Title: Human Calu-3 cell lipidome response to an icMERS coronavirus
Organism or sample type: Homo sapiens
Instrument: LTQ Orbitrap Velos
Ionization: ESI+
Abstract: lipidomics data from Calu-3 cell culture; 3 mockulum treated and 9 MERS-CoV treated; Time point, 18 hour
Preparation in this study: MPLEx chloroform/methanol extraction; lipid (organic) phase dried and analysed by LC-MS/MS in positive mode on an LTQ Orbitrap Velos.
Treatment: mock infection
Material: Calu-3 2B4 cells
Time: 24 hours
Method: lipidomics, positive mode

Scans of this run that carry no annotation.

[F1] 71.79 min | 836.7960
523.6632|7.7, 535.5577|14.8, 536.6937|14.1, 537.6070|51.9, 549.6540|21.3
551.5819|23.1, 562.6612|11.0, 563.5958|100.0, 564.6399|15.0, 565.5698|38.1
577.6246|40.8, 591.6014|20.5, 819.1115|14.0, 819.9229|32.0

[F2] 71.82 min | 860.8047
157.9846|6.7, 184.0732|100.0, 185.0769|13.0, 186.0811|7.7, 267.2670|10.3
508.3127|6.6, 533.3393|6.9, 541.8391|6.9, 553.9660|6.3, 581.8182|6.7
600.4722|6.9, 745.4328|6.6, 823.8232|6.4, 833.9560|6.6

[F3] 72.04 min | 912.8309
184.0730|36.5, 578.5199|20.5, 579.5264|20.4, 601.5054|18.1, 604.5402|38.3
605.5398|59.5, 606.5509|77.4, 607.5578|83.6, 608.5601|31.7, 626.5179|36.6
627.5264|68.5, 628.5335|74.4, 629.5390|100.0, 630.5421|29.8

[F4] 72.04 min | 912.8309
563.6201|38.3, 565.6248|25.6, 566.6642|67.4, 567.6486|53.5, 613.6567|13.3
626.6141|42.6, 627.6342|66.0, 628.6265|60.9, 629.6275|67.4, 630.6252|12.4
654.6701|18.9, 655.6515|28.7, 895.2054|17.1, 895.9159|100.0

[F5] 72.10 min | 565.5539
141.0986|24.7, 155.0922|37.1, 169.0598|23.1, 183.1557|26.4, 225.0726|32.1
239.1758|29.2, 253.1973|32.4, 263.1779|20.5, 281.2326|100.0, 291.2541|33.2
297.2062|19.7, 309.2747|83.9, 325.2610|26.3, 547.5012|39.8

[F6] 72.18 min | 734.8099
139.0374|2.2, 153.0961|2.5, 167.0958|2.6, 169.1558|2.7, 181.1376|1.7
183.0332|3.1, 184.0275|16.7, 195.1153|1.7, 197.1111|2.3, 211.2219|1.7
225.2197|1.6, 370.4462|4.8, 716.6157|14.3, 717.8049|100.0

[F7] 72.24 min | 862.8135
102.9805|22.0, 184.0731|92.7, 208.2191|23.7, 286.9802|21.8, 429.9912|22.3
563.5009|100.0, 564.2427|23.7, 577.5184|69.8, 589.5143|70.2, 594.6593|31.7
603.5232|35.8, 658.4720|30.4, 765.9933|21.9, 809.2850|28.4

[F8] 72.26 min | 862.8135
240.2850|1.7, 535.6782|1.4, 563.5836|94.7, 577.5837|22.0, 578.6069|1.9
579.6255|1.6, 589.5942|100.0, 591.5870|3.0, 603.6498|5.4, 604.6580|4.6
605.6078|5.0, 617.6514|3.4, 844.3576|3.5, 845.7874|61.8

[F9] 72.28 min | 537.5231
113.0777|9.4, 126.9794|19.5, 137.0725|5.7, 141.0023|21.8, 155.0801|23.5
169.1044|21.2, 183.1286|13.0, 225.1559|28.0, 239.1898|13.0, 263.2758|32.3
281.2569|100.0, 297.2253|39.1, 519.4866|6.7, 520.3924|7.2

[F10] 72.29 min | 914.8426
109.0418|85.3, 123.1178|89.7, 273.7044|96.7, 297.0261|80.4, 568.6553|88.8
671.7683|96.7, 698.2032|100.0, 804.8086|76.6, 827.6385|89.4, 829.1100|82.1

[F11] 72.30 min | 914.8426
565.6324|12.5, 566.6450|33.5, 567.6169|29.3, 612.6243|6.0, 613.6143|7.5
626.5745|2.7, 627.6514|2.7, 629.6567|2.3, 640.6686|6.3, 641.6535|10.2
654.6160|2.6, 655.6132|3.5, 895.9750|2.5, 897.8156|100.0

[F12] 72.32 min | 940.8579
315.3171|3.9, 591.6372|11.6, 592.6628|33.0, 593.6329|31.3, 607.7277|5.4
639.6758|5.1, 640.6560|8.8, 641.6339|12.2, 653.6315|6.0, 655.6541|9.0
656.6168|4.7, 922.0188|5.0, 923.0844|12.6, 923.9115|100.0

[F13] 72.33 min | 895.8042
313.3029|17.6, 369.3380|5.1, 565.6706|100.0, 592.7093|4.0, 593.6998|7.4
594.6863|5.2, 607.6962|4.1, 611.6649|25.5, 625.6370|9.8, 627.6861|7.4
639.6749|25.7, 653.6555|10.1, 655.6690|8.5, 877.8986|8.3

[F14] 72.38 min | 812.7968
184.0506|6.5, 525.6564|5.8, 537.6846|23.0, 538.6681|74.4, 539.7204|100.0
552.5925|7.6, 553.7057|9.9, 565.7465|7.7, 566.7313|13.2, 567.7123|19.0
627.6940|5.2, 794.0714|19.0, 795.0215|37.9, 795.8765|17.1

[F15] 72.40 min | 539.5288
95.0850|4.5, 108.9446|2.2, 124.8436|2.3, 191.8631|2.2, 240.2398|6.4
339.3841|2.9, 413.1791|2.3, 421.7409|2.2, 437.7346|2.1, 465.0393|3.2
505.3937|2.0, 539.5315|100.0

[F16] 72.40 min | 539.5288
127.1560|1.8, 141.0290|2.1, 155.1408|1.7, 156.1894|1.9, 169.1974|2.2
225.2316|2.4, 226.2524|1.8, 281.2050|5.1, 282.2573|7.5, 298.3447|2.8
300.3353|91.5, 301.3616|100.0, 338.4190|4.7, 521.5554|3.0

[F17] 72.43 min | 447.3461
83.1068|1.7, 85.1070|23.3, 99.0620|19.1, 141.0622|84.1, 148.9882|7.4
167.0167|1.9, 289.1190|100.0, 307.1925|36.5, 429.4780|3.5, 430.6559|1.0
431.2630|1.2

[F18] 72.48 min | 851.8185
524.5867|1.8, 549.5334|6.6, 550.5904|10.9, 551.6008|26.4, 552.5814|46.9
577.6227|46.1, 578.6183|100.0, 579.6439|2.4, 580.7101|4.0, 605.7726|4.1
606.7620|5.2, 795.8260|1.4, 833.9620|6.5, 834.9546|9.4

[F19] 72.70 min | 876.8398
549.5723|2.4, 563.6277|3.8, 575.5887|4.7, 577.6075|100.0, 579.6904|2.6
589.6130|1.5, 591.6282|4.0, 603.6257|48.9, 605.6633|4.6, 617.6967|1.3
631.7480|1.7, 859.8784|18.3

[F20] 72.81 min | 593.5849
141.0117|20.6, 183.1297|27.3, 197.1584|15.6, 211.2363|18.6, 253.1671|41.8
267.1956|23.0, 281.3366|19.8, 309.3625|100.0, 325.3672|21.2, 327.0854|24.7
337.3518|33.9, 353.4308|15.7, 575.5247|73.0, 576.6682|47.1

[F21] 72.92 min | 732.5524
183.9596|100.0, 340.2830|3.7, 392.2757|2.6, 464.5356|2.6, 591.6638|10.5
615.5012|3.0, 660.9427|2.9, 672.6442|4.9, 688.7584|3.8, 690.8304|2.6
696.8713|2.6, 713.8287|10.3, 714.7718|33.6, 715.7934|9.8

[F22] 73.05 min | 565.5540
113.0934|34.9, 127.0486|40.5, 141.0809|42.9, 155.0551|62.6, 169.0653|72.2
183.1269|81.6, 197.1866|50.5, 225.2661|23.3, 239.2894|24.6, 253.2366|100.0
257.2556|21.7, 281.3353|73.1, 291.3177|80.2, 297.3388|85.0

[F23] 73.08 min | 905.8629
551.5424|2.3, 577.5810|18.0, 578.6538|2.6, 579.6235|14.1, 604.7081|7.1
605.6410|100.0, 606.6464|12.5, 607.6586|50.3, 632.6990|1.8, 633.6794|29.4
635.7994|2.5, 661.7245|3.3, 889.0508|2.0, 889.8939|8.6

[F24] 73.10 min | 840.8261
566.6499|20.8, 567.6840|16.6, 581.6832|7.8, 587.6344|7.5, 594.6522|7.5
658.9321|7.6, 764.9507|9.7, 771.0298|10.2, 780.8500|23.0, 781.7138|19.2
793.9318|7.4, 813.0342|11.0, 822.7922|100.0, 823.8737|35.4

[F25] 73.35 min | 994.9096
611.5838|4.7, 619.7026|4.8, 645.7484|11.4, 647.6949|63.6, 648.7191|21.6
649.6716|20.8, 653.6443|4.6, 673.7663|3.7, 693.8766|3.7, 695.5100|5.1
721.6786|24.9, 909.9736|3.8, 977.2046|19.9, 977.9217|100.0

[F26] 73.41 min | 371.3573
161.0720|37.0, 162.0092|36.7, 190.0938|38.5, 204.2390|28.0, 234.1668|36.5
244.2336|59.5, 245.3113|42.6, 259.1605|75.3, 260.1617|37.8, 261.2525|34.7
289.2023|57.3, 329.0635|55.7, 353.1869|63.0, 355.0610|100.0

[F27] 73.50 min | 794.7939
95.0853|7.7, 184.0731|100.0, 297.2784|9.8, 325.3096|23.4, 339.3242|8.5
353.3409|29.5, 381.3734|11.5, 409.4049|10.8, 423.4183|9.8, 451.4509|19.0
465.4638|7.9, 479.4825|28.0, 493.4987|7.3, 507.5128|18.7

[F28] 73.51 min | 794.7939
325.2978|46.3, 339.3228|17.1, 353.3516|64.7, 381.3842|41.8, 409.4296|27.6
423.4451|31.7, 437.4645|18.9, 451.4797|56.7, 465.5068|22.9, 479.5177|100.0
493.5259|26.2, 507.5471|82.0, 521.5850|17.1, 535.5897|35.4

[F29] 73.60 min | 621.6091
169.1750|27.8, 183.0913|26.8, 197.2100|22.9, 225.1939|23.2, 338.3952|37.8
345.3531|30.1, 346.3723|46.5, 347.3841|29.1, 363.4109|53.4, 364.3835|100.0
365.3839|54.2, 374.3977|31.2, 392.4648|50.8, 603.6055|25.8

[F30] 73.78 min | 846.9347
534.6744|28.3, 535.6838|5.0, 590.7634|55.6, 591.7913|10.1, 829.0182|100.0
830.0177|33.2
